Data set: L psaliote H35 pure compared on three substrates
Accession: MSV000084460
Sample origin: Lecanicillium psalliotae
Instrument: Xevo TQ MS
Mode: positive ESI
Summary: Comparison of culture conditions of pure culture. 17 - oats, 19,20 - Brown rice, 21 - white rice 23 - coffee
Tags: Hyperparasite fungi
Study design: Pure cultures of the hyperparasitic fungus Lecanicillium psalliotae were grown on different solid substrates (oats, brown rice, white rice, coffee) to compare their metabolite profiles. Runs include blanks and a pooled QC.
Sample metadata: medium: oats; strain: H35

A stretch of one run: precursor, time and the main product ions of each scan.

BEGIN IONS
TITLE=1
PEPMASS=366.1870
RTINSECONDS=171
120.080 152
128.110 212
162.082 140
173.132 154
175.074 162
191.078 196
229.108 149
253.997 159
265.087 162
268.114 223
285.143 248
323.113 216
323.144 172
324.150 226
325.083 686
325.139 220
326.074 155
327.152 363
340.086 184
340.111 169
348.135 216
349.138 259
350.141 259
350.158 150
350.177 143
351.081 294
351.157 166
366.191 999
END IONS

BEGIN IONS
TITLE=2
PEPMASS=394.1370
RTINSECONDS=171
127.076 61
136.061 34
185.082 54
202.109 449
203.112 59
262.130 999
263.132 150
END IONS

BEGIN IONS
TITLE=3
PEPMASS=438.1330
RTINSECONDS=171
86.098 25
97.028 82
136.060 26
139.039 22
152.055 38
162.078 703
163.078 33
180.088 111
183.150 34
204.088 192
205.091 30
222.098 999
223.102 96
229.154 79
352.119 25
400.986 20
405.204 76
424.138 32
END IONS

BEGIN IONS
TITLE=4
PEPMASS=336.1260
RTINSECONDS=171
136.062 517
137.062 43
148.063 277
152.058 71
168.137 78
194.030 37
204.125 999
205.131 134
233.078 38
276.141 41
276.966 133
277.034 50
277.975 37
278.081 36
294.017 43
295.059 111
307.037 39
307.055 44
308.041 44
309.066 46
318.206 119
320.205 37
321.101 44
321.151 37
322.079 45
322.130 39
336.127 83
END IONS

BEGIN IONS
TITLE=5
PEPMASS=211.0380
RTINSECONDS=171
124.054 63
145.027 87
158.061 112
160.038 278
167.060 76
177.051 96
181.079 81
182.081 452
183.092 648
184.091 63
186.055 999
192.067 58
193.048 120
194.080 97
195.057 99
199.042 494
END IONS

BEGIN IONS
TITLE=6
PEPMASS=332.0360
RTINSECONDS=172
121.064 86
136.058 59
194.027 241
202.107 223
204.126 188
217.053 52
248.984 58
250.014 57
250.053 130
263.064 67
276.968 105
285.067 58
286.060 54
287.086 56
288.039 65
289.120 81
292.047 56
292.071 62
304.082 372
305.091 92
306.044 999
307.042 70
314.064 88
314.110 57
316.161 53
316.177 85
317.111 59
END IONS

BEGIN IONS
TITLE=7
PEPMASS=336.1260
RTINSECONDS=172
120.081 553
121.066 250
122.069 230
136.063 346
168.138 999
204.123 297
233.076 221
248.969 260
248.985 481
251.024 225
254.047 225
276.967 699
277.035 500
278.049 279
290.141 199
294.977 274
304.109 267
305.025 341
307.045 203
307.089 215
309.061 456
309.170 237
318.204 932
319.205 218
321.058 305
END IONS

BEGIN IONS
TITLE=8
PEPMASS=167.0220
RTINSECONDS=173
78.046 206
96.055 81
106.042 268
115.056 111
122.036 111
123.045 999
124.045 94
124.055 190
127.056 82
134.038 178
142.067 164
150.031 81
151.039 427
152.047 262
END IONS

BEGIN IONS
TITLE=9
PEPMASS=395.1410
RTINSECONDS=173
86.096 33
120.083 44
127.076 33
136.063 85
162.085 34
185.081 58
186.111 32
201.123 107
202.109 620
203.111 85
209.079 54
210.074 32
217.100 35
222.056 81
222.097 155
262.131 999
262.167 37
263.129 156
263.145 61
264.145 46
267.113 43
277.086 46
296.096 55
305.082 74
323.093 74
333.076 75
335.149 87
339.094 39
351.085 96
361.072 156
362.082 33
378.147 33
379.080 158
380.100 34
END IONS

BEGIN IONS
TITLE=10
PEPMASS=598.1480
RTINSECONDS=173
135.043 52
140.071 43
153.086 41
201.022 36
202.145 31
226.144 37
231.059 31
248.086 48
254.085 38
273.081 69
295.063 47
295.085 32
316.088 31
322.073 121
340.085 63
341.092 82
344.074 31
345.043 34
402.173 31
451.122 41
465.080 34
471.106 34
481.070 72
481.090 44
482.076 53
482.102 43
483.087 41
499.086 999
500.089 255
501.090 79
536.144 35
580.143 43
580.178 31
580.254 43
583.143 32
583.229 131
END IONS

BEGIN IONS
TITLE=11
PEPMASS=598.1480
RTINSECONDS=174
70.066 139
140.073 153
169.135 184
197.125 160
248.092 175
274.121 114
285.059 115
296.090 118
300.128 108
316.083 117
322.069 303
323.074 119
340.081 265
341.095 112
395.079 109
410.100 135
421.082 103
425.086 104
440.211 112
442.116 127
462.127 113
472.087 112
481.079 240
483.087 171
499.091 999
500.082 144
500.104 123
501.115 110
536.196 112
554.180 118
565.230 131
580.150 233
581.146 103
582.221 177
583.149 204
583.222 166
END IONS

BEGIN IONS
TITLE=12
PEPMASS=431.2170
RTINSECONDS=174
84.081 36
99.045 43
102.091 45
115.039 54
123.118 90
159.066 215
160.070 23
176.094 22
216.123 999
217.126 121
242.139 58
298.202 28
END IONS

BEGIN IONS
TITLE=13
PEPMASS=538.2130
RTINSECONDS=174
102.092 54
120.081 29
136.076 21
166.053 33
184.170 52
185.174 22
202.179 36
277.033 33
279.135 30
291.041 25
291.057 44
309.066 72
313.119 99
330.055 22
337.055 249
338.061 35
362.084 59
380.101 42
398.107 98
399.112 23
420.129 44
438.139 999
439.142 216
440.139 34
454.228 34
456.249 27
479.232 26
482.161 21
520.213 73
520.275 23
521.227 29
END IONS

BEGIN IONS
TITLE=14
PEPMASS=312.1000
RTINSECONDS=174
85.066 389
121.066 217
125.022 442
155.071 630
168.103 999
203.070 351
210.110 349
227.076 258
230.137 674
241.159 356
250.070 209
252.117 701
267.175 802
268.092 212
269.084 304
283.152 240
284.056 245
285.125 291
288.091 478
293.183 551
295.113 254
295.205 655
296.186 864
297.114 391
312.097 495
END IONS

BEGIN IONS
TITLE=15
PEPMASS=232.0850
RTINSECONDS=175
79.056 166
91.053 112
105.032 201
120.080 96
122.060 459
124.039 145
130.067 117
133.028 411
140.073 92
150.054 847
151.058 87
162.057 113
164.066 86
172.083 116
176.071 96
187.080 89
189.088 89
190.088 119
192.065 138
206.154 999
207.157 111
217.063 96
217.079 87
218.076 148
END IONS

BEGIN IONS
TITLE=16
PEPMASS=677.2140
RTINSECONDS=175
70.063 310
102.061 215
109.028 402
136.074 235
165.057 227
167.036 205
211.112 323
229.124 250
245.048 201
272.101 307
273.116 215
275.114 236
285.112 234
320.077 202
330.139 201
332.069 213
335.094 247
339.055 208
353.105 478
353.150 213
360.203 219
379.086 999
380.089 278
384.136 288
398.088 263
450.167 341
454.172 263
575.196 205
602.188 360
618.182 560
644.193 264
644.235 355
647.148 205
650.180 270
659.169 252
661.180 263
END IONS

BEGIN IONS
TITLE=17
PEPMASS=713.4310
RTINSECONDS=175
68.051 222
81.067 168
86.096 670
95.025 289
102.092 192
135.046 188
199.179 637
214.059 150
216.124 999
227.178 355
239.070 283
293.133 145
298.202 317
320.077 157
353.116 149
361.187 182
379.079 195
389.098 159
390.040 198
390.090 186
439.058 162
441.155 157
452.166 229
499.295 320
537.061 159
549.110 161
553.143 271
597.263 152
609.186 160
615.182 153
669.167 151
675.162 675
677.240 226
695.211 149
697.226 376
699.093 159
END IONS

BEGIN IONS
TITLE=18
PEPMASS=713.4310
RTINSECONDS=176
86.098 851
95.024 682
97.029 289
109.032 431
113.035 518
115.036 315
194.078 280
197.155 276
199.188 300
211.117 336
216.115 298
233.070 360
239.059 392
242.147 420
259.118 427
298.203 366
317.234 264
340.190 280
431.011 276
467.110 271
470.491 408
474.119 455
484.184 319
540.134 320
553.139 750
555.126 271
565.166 282
601.196 284
613.976 323
625.145 339
633.146 323
653.130 275
669.191 264
675.162 333
695.224 347
713.421 999
END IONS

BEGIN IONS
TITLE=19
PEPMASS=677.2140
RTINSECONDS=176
136.077 470
137.059 718
140.074 444
248.097 486
273.115 421
277.164 508
286.017 548
314.102 421
323.070 444
379.082 856
381.137 620
385.223 477
386.153 451
387.090 732
414.147 622
417.025 423
430.131 518
431.120 480
439.139 519
462.105 653
505.020 613
508.181 620
524.150 460
525.170 474
537.007 457
558.205 421
572.138 500
576.155 712
617.184 829
618.138 468
618.179 999
619.194 453
633.224 702
635.137 434
642.229 531
662.184 607
END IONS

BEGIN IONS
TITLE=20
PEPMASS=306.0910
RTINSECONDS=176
95.049 51
119.076 82
120.082 203
139.063 77
152.144 98
164.141 46
166.084 110
182.156 105
200.165 113
210.150 104
212.168 51
214.122 282
222.042 137
224.038 66
224.164 233
228.157 105
242.116 229
242.176 614
243.179 92
244.127 43
246.170 93
250.034 50
260.127 999
260.185 399
261.133 195
261.186 53
262.137 52
270.174 71
272.116 55
287.138 803
288.049 51
288.125 217
288.145 108
288.180 482
289.168 51
291.170 65
END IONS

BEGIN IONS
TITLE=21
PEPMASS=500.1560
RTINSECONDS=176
368.136 999
369.138 207
370.140 32
END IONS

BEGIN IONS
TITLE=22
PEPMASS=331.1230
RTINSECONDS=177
185.060 197
192.065 254
247.101 87
248.001 105
248.095 74
248.987 183
250.014 76
271.055 84
272.063 68
273.084 78
273.109 75
276.090 131
285.116 90
289.073 178
290.010 172
290.063 113
292.125 106
302.066 76
304.080 999
305.085 158
306.044 178
306.086 82
313.120 74
313.153 104
314.064 232
314.140 91
315.078 69
316.104 69
317.097 79
END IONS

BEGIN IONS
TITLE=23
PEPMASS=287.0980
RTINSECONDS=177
129.072 94
157.064 145
167.049 76
180.104 70
182.156 77
184.055 88
185.060 999
186.062 124
199.075 74
200.163 73
205.994 81
206.044 70
208.004 126
217.087 134
224.159 142
224.170 114
242.118 202
242.177 533
243.065 806
243.118 92
243.182 69
244.069 166
245.085 87
248.082 61
249.034 84
268.981 80
270.177 106
271.060 983
272.061 261
272.114 164
273.119 78
END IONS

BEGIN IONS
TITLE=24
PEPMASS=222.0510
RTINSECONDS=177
97.970 999
113.963 219
136.074 119
141.959 381
142.910 196
153.054 98
162.065 105
162.079 351
167.035 118
175.075 123
176.071 127
180.061 125
181.042 106
181.053 108
181.081 240
181.096 163
183.072 109
183.934 294
189.051 143
193.049 134
193.075 147
195.108 128
197.095 100
204.029 174
204.066 163
205.040 198
205.081 100
205.998 103
207.027 223
207.070 241
208.092 133
END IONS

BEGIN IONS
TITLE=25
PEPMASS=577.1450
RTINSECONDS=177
135.044 216
241.047 451
271.106 207
279.123 230
282.076 211
300.087 251
322.100 193
340.123 465
342.041 184
352.126 229
352.143 207
367.086 232
379.082 402
391.077 468
397.093 372
409.095 346
415.100 575
416.111 188
417.096 182
433.106 238
433.123 257
435.068 565
445.088 254
445.110 184
463.065 766
464.097 199
481.074 999
481.114 668
482.113 303
498.183 267
558.211 215
559.198 291
560.207 269
560.253 210
561.193 206
562.232 216
END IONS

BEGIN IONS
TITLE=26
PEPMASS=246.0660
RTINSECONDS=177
120.082 244
140.071 729
150.056 546
153.054 577
168.082 715
169.080 254
173.130 258
174.099 219
185.095 241
186.090 373
189.093 220
202.086 383
204.104 239
205.124 240
206.049 267
207.033 294
217.105 257
220.060 426
228.069 246
230.044 452
230.080 390
231.063 271
231.103 325
232.055 231
232.099 999
END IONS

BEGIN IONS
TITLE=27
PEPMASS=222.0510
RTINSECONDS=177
97.969 999
98.966 75
113.963 109
141.960 311
142.908 191
150.105 67
164.030 86
164.107 143
165.058 79
167.036 68
179.074 81
180.095 118
181.015 82
181.052 142
181.070 91
181.091 194
183.036 112
183.116 68
183.931 315
189.049 124
193.077 246
195.065 86
197.126 80
204.027 140
204.058 158
204.130 69
205.050 96
207.064 67
207.079 80
207.114 97
208.047 84
END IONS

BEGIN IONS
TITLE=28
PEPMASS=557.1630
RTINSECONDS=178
86.097 49
135.044 54
285.125 60
294.082 43
296.089 74
310.108 38
312.092 50
326.100 47
340.094 41
354.097 197
355.095 46
356.122 38
366.101 36
368.110 32
378.062 61
382.092 261
383.093 38
394.092 44
400.105 74
412.102 39
433.144 35
440.097 89
457.122 78
463.114 33
477.127 71
493.155 43
493.171 36
511.171 43
521.159 92
538.187 35
539.167 999
540.171 357
540.233 51
541.173 190
542.177 29
542.206 31
END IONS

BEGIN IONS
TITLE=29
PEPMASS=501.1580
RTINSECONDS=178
368.135 999
369.138 221
370.141 41
END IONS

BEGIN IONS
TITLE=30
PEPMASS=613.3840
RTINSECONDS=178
72.079 215
136.065 207
140.068 201
171.116 364
198.154 267
213.095 211
215.134 392
216.138 228
222.098 426
229.156 999
281.029 228
308.103 347
327.091 260
346.077 201
379.084 214
380.079 193
392.046 375
410.092 376
419.107 241
419.141 212
455.135 228
469.079 183
503.185 336
507.184 187
512.665 246
527.235 232
548.152 227
562.225 180
567.079 533
567.107 432
568.101 254
568.182 217
573.223 183
594.226 286
595.255 198
597.125 348
END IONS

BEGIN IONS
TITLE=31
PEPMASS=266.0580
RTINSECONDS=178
91.057 76
97.031 113
124.077 315
125.025 367
136.062 184
150.055 999
157.103 91
166.088 318
168.066 103
192.099 363
193.104 91
195.063 79
206.084 122
210.109 112
220.098 429
220.128 107
223.089 111
224.053 108
238.110 187
241.087 138
248.091 756
249.106 116
250.067 102
250.106 572
250.142 175
251.101 102
END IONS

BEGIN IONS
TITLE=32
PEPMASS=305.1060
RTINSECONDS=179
133.102 100
135.045 131
138.126 125
161.094 132
166.125 136
178.123 221
179.109 153
182.120 165
189.094 269
196.133 664
197.135 89
206.116 138
206.923 98
214.143 446
222.040 235
224.038 97
224.126 398
224.165 473
242.141 296
242.174 923
243.179 119
248.056 228
248.129 139
260.082 91
260.141 108
260.187 516
276.126 103
286.073 97
287.142 141
288.047 93
288.180 974
290.137 999
END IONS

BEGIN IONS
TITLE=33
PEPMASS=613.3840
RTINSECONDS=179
130.089 156
140.070 234
181.093 140
199.185 160
208.005 137
229.158 284
269.121 144
294.009 135
302.156 172
309.079 147
313.104 138
325.078 146
327.090 258
339.051 251
344.069 162
364.081 233
370.259 144
383.237 133
398.102 134
399.250 169
479.188 136
495.167 154
500.110 153
533.157 153
549.303 183
562.200 162
567.079 999
568.087 282
569.080 148
571.204 151
572.083 168
573.082 193
596.098 139
596.204 257
597.165 207
598.144 185
END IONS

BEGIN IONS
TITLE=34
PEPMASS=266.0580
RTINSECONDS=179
79.058 136
120.079 168
124.074 520
125.022 379
150.056 606
166.088 176
166.124 254
167.060 170
178.087 164
179.088 165
192.099 162
193.103 128
209.131 183
210.115 466
220.096 337
220.120 627
221.132 128
224.081 130
225.069 140
235.058 121
247.130 128
248.094 470
248.131 305
250.109 999
250.145 475
251.101 158
251.129 201
251.149 147
END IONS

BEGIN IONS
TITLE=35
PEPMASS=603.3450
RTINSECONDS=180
70.066 82
86.096 136
116.073 61
120.084 41
135.044 37
167.069 61
183.143 44
183.156 58
195.100 41
199.178 63
211.145 142
217.133 72
231.107 44
245.130 48
248.100 49
263.144 77
279.137 112
300.087 999
301.089 50
302.100 142
324.227 53
326.204 38
358.209 86
360.189 133
374.122 160
378.208 38
392.217 38
444.297 45
471.306 128
471.357 43
544.189 61
545.341 39
551.165 41
586.200 102
587.259 41
603.349 348
END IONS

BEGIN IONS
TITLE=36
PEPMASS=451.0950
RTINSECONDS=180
107.049 98
108.053 99
120.083 122
135.044 113
215.126 144
215.142 89
221.127 167
227.069 945
228.070 172
273.077 900
308.117 148
311.043 93
311.062 138
312.049 91
322.183 94
353.107 101
354.095 526
369.107 430
370.113 181
387.120 211
390.132 148
406.149 109
407.153 96
408.136 99
409.174 198
433.102 207
434.133 100
435.066 199
435.132 115
435.151 346
436.137 999
437.143 153
END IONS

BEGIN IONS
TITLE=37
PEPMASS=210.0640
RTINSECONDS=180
119.048 217
131.052 240
141.037 229
164.015 240
164.141 364
167.055 195
167.067 347
168.079 403
168.138 259
169.049 280
176.046 227
179.003 385
179.073 445
183.081 378
184.108 225
192.021 227
192.134 194
193.046 256
193.081 204
194.078 248
195.092 999
196.076 684
196.091 359
197.014 343
END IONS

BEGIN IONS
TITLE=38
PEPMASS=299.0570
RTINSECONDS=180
130.067 296
144.083 514
167.063 999
170.057 567
193.052 932
195.055 699
244.064 273
255.112 364
256.093 596
258.052 252
260.184 272
272.090 821
274.116 293
280.107 632
281.163 271
282.098 306
282.128 289
283.062 256
283.103 254
283.205 279
284.070 394
284.091 328
284.140 300
285.061 589
END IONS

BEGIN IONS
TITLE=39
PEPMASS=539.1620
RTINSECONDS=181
70.066 90
86.098 46
120.078 36
183.148 71
211.144 58
215.133 48
219.148 54
227.065 29
227.177 71
229.154 146
233.165 36
243.138 32
253.085 35
298.050 31
310.213 54
313.100 31
313.123 31
341.154 38
374.192 33
380.087 290
381.091 86
408.084 999
409.084 230
410.093 63
426.088 110
427.167 121
441.124 150
453.101 35
477.269 34
478.187 65
480.182 45
493.161 74
522.128 48
522.217 29
523.141 30
523.169 32
END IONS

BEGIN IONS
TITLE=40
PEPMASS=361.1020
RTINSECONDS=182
120.084 49
178.087 90
213.104 70
215.140 71
216.101 62
227.118 66
241.095 66
255.091 47
255.113 356
256.092 53
256.115 112
257.123 54
260.096 48
269.090 70
273.123 999
274.128 154
283.108 455
284.110 137
287.102 46
297.120 100
301.118 701
302.114 122
314.115 45
315.135 274
316.067 47
321.133 59
327.197 91
333.133 158
333.151 150
334.143 66
343.115 61
343.130 198
344.127 100
345.209 70
END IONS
